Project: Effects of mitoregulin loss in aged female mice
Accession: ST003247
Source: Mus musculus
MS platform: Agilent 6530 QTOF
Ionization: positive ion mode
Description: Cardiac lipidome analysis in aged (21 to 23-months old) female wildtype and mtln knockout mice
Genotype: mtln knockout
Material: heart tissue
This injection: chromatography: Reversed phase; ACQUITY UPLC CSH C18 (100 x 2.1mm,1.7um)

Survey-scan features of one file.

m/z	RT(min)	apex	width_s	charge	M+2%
447.325	1.69	1.8e3	10	-	-
1279.778	1.70	2.2e4	9	1	32
294.207	1.70	1.3e4	9	1	-
414.228	1.70	1.2e4	9	-	-
538.494	1.70	6.9e3	11	1	-
536.329	1.70	4.9e3	12	3	-
399.254	1.70	3.1e3	9	-	-
459.356	1.71	2.5e4	14	-	-
503.114	1.71	4.8e3	13	1	-
455.638	1.71	2.4e3	55	-	-
505.326	1.71	1.9e3	7	-	-
320.703	1.71	1.9e3	9	-	-
452.321	1.72	1.8e4	8	1	9
200.201	1.72	6.6e3	8	-	-
412.320	1.72	5.1e3	9	-	-
366.293	1.72	1.9e3	16	-	-
520.283	1.74	1.2e4	5	1	43
460.351	1.74	9.6e3	12	-	-
681.950	1.74	6.9e3	60	-	-
534.297	1.74	5.7e3	8	-	-
525.480	1.74	3.0e3	10	-	-
443.373	1.74	2.2e3	10	-	-
478.237	1.75	3.2e3	6	1	44
449.261	1.75	2.3e3	11	-	-
473.281	1.75	1.7e3	18	-	-
540.362	1.76	2.4e4	77	-	-
591.850	1.76	2.9e3	16	2	-
506.275	1.76	2.2e3	7	-	-
881.562	1.76	2.2e3	37	-	-
305.168	1.77	1.8e4	9	1	8
531.663	1.77	1.0e4	13	3	-
525.355	1.77	5.4e3	54	3	-
454.970	1.77	5.3e3	65	-	-
472.786	1.77	1.9e3	16	-	-
796.990	1.78	1.2e4	11	2	-
748.540	1.78	4.4e3	14	1	-
792.568	1.78	2.4e3	12	-	-
416.336	1.80	1.6e4	10	1	-
704.513	1.80	6.9e3	12	1	-
532.665	1.80	2.0e3	14	-	-
